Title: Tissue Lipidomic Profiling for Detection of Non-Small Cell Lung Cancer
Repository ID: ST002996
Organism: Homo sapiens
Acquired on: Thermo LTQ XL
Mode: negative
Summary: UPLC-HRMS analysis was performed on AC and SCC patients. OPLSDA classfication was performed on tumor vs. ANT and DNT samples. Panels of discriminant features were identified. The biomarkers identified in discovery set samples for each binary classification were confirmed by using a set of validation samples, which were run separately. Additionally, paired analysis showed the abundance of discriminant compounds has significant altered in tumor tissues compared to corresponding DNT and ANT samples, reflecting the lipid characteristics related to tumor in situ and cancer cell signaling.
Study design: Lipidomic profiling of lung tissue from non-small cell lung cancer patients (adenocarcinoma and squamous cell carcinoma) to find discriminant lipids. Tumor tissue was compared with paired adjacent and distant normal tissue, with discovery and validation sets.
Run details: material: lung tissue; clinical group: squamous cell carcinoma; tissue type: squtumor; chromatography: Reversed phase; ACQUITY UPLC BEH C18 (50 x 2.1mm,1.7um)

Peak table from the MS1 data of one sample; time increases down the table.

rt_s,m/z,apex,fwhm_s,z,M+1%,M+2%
516,204.0297,5.5e4,12,-,-,-
516,104.0240,4.7e4,13,-,-,-
517,772.5967,1.7e5,18,-,-,-
517,160.0142,1.0e5,35,-,-,-
517,192.0304,8.4e4,25,-,-,-
517,660.5582,7.3e4,24,1,68,-
517,236.0573,7.3e4,33,-,-,-
517,186.0664,6.6e4,47,-,-,-
517,745.5034,5.3e4,8,-,-,-
517,918.6088,4.9e4,10,-,-,-
519,898.6071,9.2e4,14,-,-,-
519,156.0304,7.2e4,182,-,-,-
519,686.5144,6.9e4,18,-,-,-
520,208.0508,4.8e4,20,-,-,-
520,202.0251,4.7e4,24,-,-,-
521,748.5672,9.0e4,28,-,-,-
521,260.0579,8.0e4,33,-,-,-
521,191.1069,6.9e4,24,-,-,-
521,883.5343,5.3e4,8,-,-,-
521,150.0185,5.0e4,39,-,-,-
522,777.6118,2.4e5,18,-,-,-
522,370.1403,1.6e5,14,-,-,-
522,666.4331,9.3e4,17,-,-,-
522,159.0189,8.3e4,75,-,-,-
522,195.0501,7.5e4,24,-,-,-
522,134.0459,6.7e4,57,-,-,-
522,289.0727,6.6e4,28,-,-,-
522,307.0672,6.0e4,30,-,-,-
522,165.9052,5.7e4,20,-,-,-
522,149.9933,5.1e4,10,-,-,-
522,905.6007,4.7e4,8,-,-,-
523,163.0139,8.8e4,50,-,-,-
523,175.0250,6.3e4,69,-,-,-
523,179.0351,6.3e4,54,-,-,-
523,974.6348,6.0e4,10,-,-,-
523,189.0297,5.9e4,22,-,-,-
523,118.0284,5.5e4,8,-,-,-
523,171.1017,5.3e4,7,-,-,-
523,232.9879,5.1e4,25,-,-,-
523,199.0251,5.0e4,13,-,-,-
523,222.0779,5.0e4,10,-,-,-
523,219.0306,4.7e4,17,-,-,-
524,901.5831,1.4e5,25,1,42,-
524,932.6403,8.6e4,32,-,-,-
526,866.6268,2.8e5,22,1,65,-
526,1108.6571,2.2e5,15,1,65,38
526,455.1021,9.1e4,33,-,-,-
526,880.5338,9.1e4,31,1,83,-
526,191.8872,6.0e4,22,-,-,-
526,136.0392,5.9e4,25,-,-,-
526,162.0662,5.5e4,20,-,-,-
527,141.0195,4.5e5,17,1,12,-
527,763.5341,2.8e5,23,-,-,-
527,109.9982,9.8e4,25,-,-,-
527,201.0410,8.1e4,65,-,-,-
527,248.0822,7.5e4,23,-,-,-
527,113.0230,7.4e4,43,-,-,-
527,255.8437,6.6e4,32,-,-,-
527,103.0386,5.5e4,14,-,-,-
527,1058.6425,5.2e4,8,-,-,-
528,222.0416,1.1e5,53,-,-,-
528,191.6364,1.0e5,27,-,-,-
528,208.0257,6.5e4,209,-,-,-
528,665.5167,6.1e4,17,-,-,-
528,260.9833,5.9e4,40,-,-,-
528,322.0834,5.8e4,17,-,-,-
528,580.4948,5.4e4,22,-,-,-
529,939.5986,1.2e5,22,1,53,-
529,327.2543,5.7e4,10,-,-,-
529,135.0551,4.8e4,13,-,-,-
530,132.0190,4.1e5,9,-,-,-
530,229.0250,1.4e5,10,-,-,-
530,836.5823,5.8e4,42,-,-,-
530,249.0610,4.8e4,7,-,-,-
531,145.0032,8.0e4,148,-,-,-
532,766.4671,2.2e5,29,1,53,-
532,664.5135,1.3e5,27,-,-,-
532,252.0523,5.7e4,9,-,-,-
534,586.4978,1.5e5,14,1,34,-
534,283.2642,7.6e4,10,-,-,-
534,867.5803,7.4e4,22,-,-,-
534,160.9982,6.3e4,22,-,-,-
535,788.4820,1.1e5,12,1,77,-
535,249.0419,9.6e4,24,-,-,-
535,215.8372,8.0e4,78,-,-,-
535,183.0751,7.4e4,58,-,-,-
536,597.5298,3.5e5,24,1,22,-
536,121.0030,1.2e5,18,-,-,-
536,197.3887,6.8e4,20,-,-,-
536,191.0096,6.3e4,20,-,-,-
536,610.5419,5.1e4,22,-,-,-
537,132.0191,4.2e5,24,1,14,-
537,788.4698,2.8e5,30,1,52,-
537,613.5170,2.0e5,17,-,-,-
537,701.5131,1.0e5,10,-,-,-
537,226.0365,9.9e4,30,-,-,-
537,892.5919,9.0e4,30,-,-,-
537,211.0255,7.2e4,84,-,-,-
537,210.0303,7.2e4,296,-,-,-
537,218.0466,6.4e4,42,-,-,-
537,702.5449,5.0e4,13,-,-,-
538,380.0883,2.0e5,43,-,-,-
538,117.0194,1.4e5,25,-,-,-
538,213.0411,8.8e4,46,-,-,-
538,360.7149,8.3e4,47,-,-,-
538,666.0594,6.3e4,15,-,-,-
538,771.5569,6.3e4,12,-,-,-
538,164.0343,6.2e4,33,-,-,-
538,187.0140,5.7e4,7,-,-,-
539,664.4177,1.4e5,22,-,-,-
539,139.0137,7.6e4,76,-,-,-
539,771.5185,6.1e4,36,-,-,-
539,163.0027,6.0e4,69,-,-,-
539,190.0249,5.9e4,27,-,-,-
539,234.0417,4.8e4,17,-,-,-
541,197.1378,1.2e5,25,-,-,-
541,125.0231,7.9e4,12,-,-,-
541,293.0686,7.1e4,33,-,-,-
541,165.9051,6.7e4,13,-,-,-
541,1117.6652,6.4e4,35,-,-,-
541,872.5661,6.3e4,22,-,-,-
542,231.9312,3.6e5,52,-,-,-
542,325.0777,3.6e5,89,-,-,-
542,891.5879,3.5e5,29,-,-,-
542,351.0742,1.2e5,48,-,-,-
542,614.5195,9.4e4,20,-,-,-
542,1130.6627,5.5e4,9,-,-,-
543,171.1016,6.2e4,21,-,-,-
544,225.0413,7.2e4,38,-,-,-
544,130.0214,5.6e4,6,-,-,-
545,1005.6405,7.4e4,9,-,-,-
545,204.0295,6.6e4,13,-,-,-
545,240.9265,5.7e4,7,-,-,-
545,702.5134,5.4e4,8,-,-,-
545,180.0301,5.0e4,12,-,-,-
545,248.9730,4.8e4,10,-,-,-
546,187.9410,2.8e5,40,-,-,-
546,255.2328,7.3e4,83,-,-,-
546,295.2279,6.4e4,9,-,-,-
546,168.0558,5.9e4,16,-,-,-
546,126.0184,5.7e4,17,-,-,-
546,193.0346,5.3e4,16,-,-,-
546,308.9842,5.2e4,22,-,-,-
546,170.0460,4.9e4,17,-,-,-
547,193.0230,2.2e5,57,-,-,-
547,800.5609,2.2e5,22,-,-,-
547,957.6301,1.8e5,30,-,-,-
547,956.6248,1.5e5,23,-,-,-
547,712.5290,1.2e5,13,1,35,-
547,233.0466,6.3e4,23,-,-,-
547,149.0456,4.9e4,12,-,-,-
549,217.0156,1.5e5,24,-,-,-
549,325.1844,1.2e5,28,-,-,-
549,265.0735,1.0e5,88,-,-,-
549,788.4823,8.3e4,17,-,-,-
549,1116.6627,5.7e4,36,-,-,-
550,174.0116,1.9e5,147,-,-,-
550,129.0544,1.1e5,288,-,-,-
550,846.6155,7.3e4,30,-,-,-
550,771.5653,6.9e4,8,-,-,-
550,699.5176,6.9e4,34,-,-,-
551,766.4815,6.4e4,6,-,-,-
551,714.5090,5.2e4,39,-,-,-
552,924.6217,2.1e5,34,1,53,30
552,868.6068,1.2e5,17,1,54,-
552,687.5773,8.6e4,12,-,-,-
552,772.5253,6.5e4,27,-,-,-
552,281.2488,6.1e4,9,-,-,-
552,239.0572,5.8e4,68,-,-,-
552,131.0701,5.7e4,36,-,-,-
552,473.2830,5.5e4,9,-,-,-
552,153.0294,5.0e4,8,-,-,-
552,879.5945,4.8e4,7,-,-,-
553,141.0195,4.6e5,16,-,-,-
553,816.5680,4.0e5,42,-,-,-
553,265.0564,1.8e5,105,-,-,-
553,851.5668,1.6e5,18,-,-,-
553,821.6017,7.1e4,20,-,-,-
553,283.2645,6.4e4,8,-,-,-
553,199.0253,6.1e4,31,-,-,-
553,883.5348,5.4e4,15,-,-,-
554,1084.6585,9.9e4,20,-,-,-
554,147.0295,9.5e4,68,-,-,-
554,233.1543,7.3e4,46,-,-,-
554,136.8618,6.7e4,70,-,-,-
554,118.9912,5.9e4,5,-,-,-
554,224.0573,5.7e4,16,-,-,-
556,189.0410,8.3e4,15,-,-,-
556,191.0354,5.7e4,50,-,-,-
557,147.0189,1.7e5,254,-,-,-
557,686.5735,1.5e5,14,-,-,-
557,278.0565,1.1e5,52,-,-,-
557,326.0810,5.7e4,50,-,-,-
558,817.5708,9.5e4,39,-,-,-
558,796.5854,9.1e4,24,-,-,-
558,237.0414,7.5e4,33,-,-,-
558,1085.6596,6.1e4,22,-,-,-
558,179.0352,5.9e4,14,-,-,-
559,279.0528,3.7e5,55,-,-,-
559,844.6089,3.4e5,40,1,56,-
559,899.6048,1.2e5,19,-,-,-
559,136.9980,6.3e4,34,-,-,-
560,236.0574,7.6e4,243,-,-,-
560,191.0280,7.5e4,10,-,-,-
560,626.5374,5.8e4,8,-,-,-
560,187.0410,5.7e4,41,-,-,-
560,873.6717,5.2e4,20,-,-,-
560,204.0296,5.0e4,36,-,-,-
561,278.0928,2.9e5,74,-,-,-
561,842.5837,6.9e4,32,-,-,-
561,293.0685,5.6e4,50,-,-,-
561,234.0417,4.8e4,12,-,-,-
562,866.6287,3.0e5,24,1,67,-
562,249.0785,2.1e5,56,-,-,-
562,568.5313,1.5e5,16,-,-,-
562,187.0251,1.0e5,17,-,-,-
562,140.0341,4.9e4,7,-,-,-
564,822.5665,7.2e4,22,-,-,-
564,581.5269,6.2e4,7,-,-,-
565,210.0413,6.7e4,34,-,-,-
565,730.5753,6.4e4,19,-,-,-
565,220.0622,6.1e4,52,-,-,-
565,856.5362,5.1e4,9,-,-,-
565,216.0409,5.1e4,8,-,-,-
566,248.0823,6.5e4,44,-,-,-
566,569.5347,5.1e4,8,-,-,-
567,313.2387,7.0e4,118,-,-,-
568,748.5684,7.2e4,77,-,-,-
568,362.7146,7.1e4,89,-,-,-
568,648.9145,5.4e4,20,-,-,-
569,224.8030,2.8e5,72,-,-,-
569,323.0792,1.9e5,71,-,-,-
569,223.1334,6.3e4,45,-,-,-
569,255.8438,6.1e4,43,-,-,-
569,143.0702,5.7e4,6,-,-,-
569,327.2542,5.5e4,39,-,-,-
569,218.0513,5.2e4,28,-,-,-
569,180.9723,4.9e4,29,-,-,-
569,872.5662,4.8e4,8,-,-,-
571,160.9982,5.1e4,12,-,-,-
572,163.0251,2.4e5,43,-,-,-
572,162.0663,7.0e4,54,-,-,-
572,209.0825,5.6e4,15,-,-,-
572,233.0466,5.0e4,10,-,-,-
572,172.0143,4.8e4,36,-,-,-
573,226.8008,1.9e5,58,-,-,-
573,325.0946,6.0e4,49,-,-,-
573,294.1793,6.0e4,49,-,-,-
573,103.0386,5.2e4,52,-,-,-
573,232.0623,5.0e4,12,-,-,-
574,316.7391,1.5e5,83,-,-,-
574,237.0414,6.0e4,5,-,-,-
575,132.0191,4.0e5,273,-,-,-
575,870.6228,6.7e4,37,-,-,-
575,151.0502,5.0e4,8,-,-,-
575,141.0446,4.7e4,12,-,-,-
576,219.0452,2.1e5,34,-,-,-
576,782.5700,9.5e4,21,-,-,-
576,739.5489,5.2e4,20,-,-,-
576,208.0621,5.1e4,17,-,-,-
578,892.6445,1.1e5,23,1,52,-
578,198.0302,7.2e4,244,-,-,-
578,115.0387,5.8e4,74,-,-,-
578,149.0233,5.8e4,104,-,-,-
578,275.0691,4.9e4,13,-,-,-
579,595.5506,1.3e5,22,-,-,-
579,763.5429,6.6e4,20,-,-,-
579,772.5279,5.0e4,12,-,-,-
579,115.0023,5.0e4,24,-,-,-
580,818.5688,1.2e5,23,-,-,-
580,196.9097,5.6e4,22,-,-,-
580,920.6401,4.9e4,35,-,-,-
581,974.6361,7.5e4,24,-,-,-
581,124.0391,5.0e4,35,-,-,-
582,594.5471,3.0e5,20,-,-,-
582,653.5170,8.0e4,34,-,-,-
582,195.0501,7.5e4,51,-,-,-
582,322.0832,6.3e4,64,-,-,-
582,249.9780,6.0e4,17,-,-,-
583,909.6435,2.4e5,27,1,36,-
583,843.6294,8.2e4,22,-,-,-
583,473.2829,5.3e4,19,-,-,-
583,860.5430,5.2e4,16,-,-,-
583,608.5267,5.1e4,19,-,-,-
585,674.5136,5.3e5,27,1,42,14
586,598.5427,1.1e5,22,-,-,-
586,819.5729,8.7e4,18,-,-,-
586,135.0551,6.4e4,44,-,-,-
586,215.0567,4.7e4,19,-,-,-
587,950.6369,1.5e5,23,1,44,-
587,340.1299,7.5e4,51,-,-,-
587,158.0713,6.6e4,58,-,-,-
587,175.0613,5.9e4,22,-,-,-
587,149.9934,5.1e4,24,-,-,-
587,221.0819,5.1e4,42,-,-,-
587,207.0408,4.9e4,34,-,-,-
587,224.0573,4.9e4,27,-,-,-
588,206.0464,7.7e4,58,-,-,-
588,750.4366,5.9e4,12,-,-,-
588,850.4712,4.9e4,17,-,-,-
589,750.4747,2.1e5,21,-,-,-
589,249.0419,6.4e4,13,-,-,-
589,299.9191,6.1e4,37,-,-,-
589,110.0234,5.1e4,30,-,-,-
590,370.1403,3.8e5,29,-,-,-
590,236.1050,5.8e4,58,-,-,-
590,369.1211,5.3e4,13,-,-,-
590,844.5479,4.7e4,14,-,-,-
592,824.5810,9.6e4,60,-,-,-
592,1119.6814,8.2e4,16,-,-,-
592,681.5132,5.3e4,15,-,-,-
593,958.6410,1.6e5,28,1,69,-
593,751.4784,1.2e5,23,-,-,-
593,187.6377,8.6e4,24,-,-,-
593,751.4903,7.8e4,13,-,-,-
593,170.0714,7.2e4,59,-,-,-
593,227.0569,5.5e4,12,-,-,-
594,818.5352,2.4e5,22,1,48,-
594,372.1400,2.1e5,35,-,-,-
594,750.6172,1.9e5,27,-,-,-
594,1110.6718,1.1e5,33,1,69,-
594,187.8884,5.7e4,22,-,-,-
594,297.2435,5.3e4,42,-,-,-
594,891.6816,5.1e4,16,1,71,-
594,191.0096,5.0e4,35,-,-,-
595,864.6141,1.8e5,20,1,53,-
595,776.9549,1.5e5,15,-,-,-
595,469.0216,7.5e4,20,-,-,-
595,599.5458,5.5e4,14,-,-,-
595,456.1058,4.6e4,16,-,-,-
596,307.0671,7.6e4,38,-,-,-
596,103.0387,5.0e4,8,-,-,-
596,228.7983,4.6e4,15,-,-,-
597,775.9525,3.4e5,17,2,83,-
597,772.5506,3.1e5,19,-,-,-
597,1042.6465,2.0e5,21,1,64,31
597,864.5360,8.5e4,22,-,-,-
597,877.5824,7.6e4,27,-,-,-
597,379.0828,7.2e4,36,-,-,-
597,318.7374,7.0e4,80,-,-,-
597,308.9843,6.3e4,46,-,-,-
597,175.0251,6.0e4,38,-,-,-
597,373.1415,5.2e4,27,-,-,-
599,377.0858,2.1e5,43,-,-,-
599,244.0674,1.5e5,63,-,-,-
599,1118.6779,1.3e5,21,-,-,-
599,265.1479,1.0e5,35,-,-,-
599,777.4609,8.2e4,21,-,-,-
599,732.5467,7.8e4,15,-,-,-
599,201.0410,5.5e4,10,-,-,-
599,249.9780,5.4e4,26,-,-,-
599,724.9112,5.0e4,41,-,-,-
599,648.9142,4.8e4,13,-,-,-
599,188.0093,4.7e4,41,-,-,-
600,311.1691,6.0e4,8,-,-,-
601,404.1047,3.3e5,40,-,-,-
601,367.2645,9.5e4,28,-,-,-
601,275.0690,5.4e4,16,-,-,-
602,129.0180,4.4e5,28,-,-,-
603,134.0460,7.7e4,276,-,-,-
603,164.0343,5.1e4,57,-,-,-
603,192.0305,5.0e4,12,-,-,-
603,196.9098,5.0e4,29,-,-,-
603,154.0135,4.7e4,7,-,-,-
604,224.0460,4.7e4,12,-,-,-
605,756.5544,1.8e5,37,1,47,-
607,763.4467,1.1e5,19,2,50,-
607,796.9583,7.6e4,17,-,-,-
607,209.0661,7.2e4,81,-,-,-
607,1176.7634,7.0e4,13,-,-,-
607,118.0285,5.8e4,12,-,-,-
607,126.0183,5.1e4,19,-,-,-
608,692.4486,1.2e5,14,1,36,-
608,234.0416,4.9e4,38,-,-,-
609,117.0194,9.2e4,37,-,-,-
609,144.0654,7.6e4,57,-,-,-
609,180.0558,5.5e4,15,-,-,-
610,841.5797,2.9e5,30,-,-,-
610,803.5680,2.5e5,55,-,-,-
610,131.0353,2.2e5,188,-,-,-
610,278.0394,7.0e4,22,-,-,-
610,194.0352,6.8e4,80,-,-,-
610,237.0413,6.1e4,38,-,-,-
610,949.6231,6.0e4,30,-,-,-
610,308.0404,5.8e4,23,-,-,-
610,248.0288,5.8e4,16,-,-,-
610,293.0686,4.9e4,6,-,-,-
610,266.0394,4.8e4,9,-,-,-
611,194.0465,2.0e5,61,-,-,-
611,746.5694,1.1e5,17,-,-,-
611,172.0143,4.9e4,28,-,-,-
611,210.8834,4.7e4,12,-,-,-
612,116.0241,4.1e5,275,-,-,-
612,762.9452,1.3e5,22,-,-,-
612,224.0572,6.8e4,162,-,-,-
612,191.0354,6.2e4,27,-,-,-
612,233.0466,5.6e4,27,-,-,-
612,103.0386,5.2e4,15,-,-,-
612,1177.7657,5.2e4,13,-,-,-
614,874.5799,1.5e5,17,1,50,-
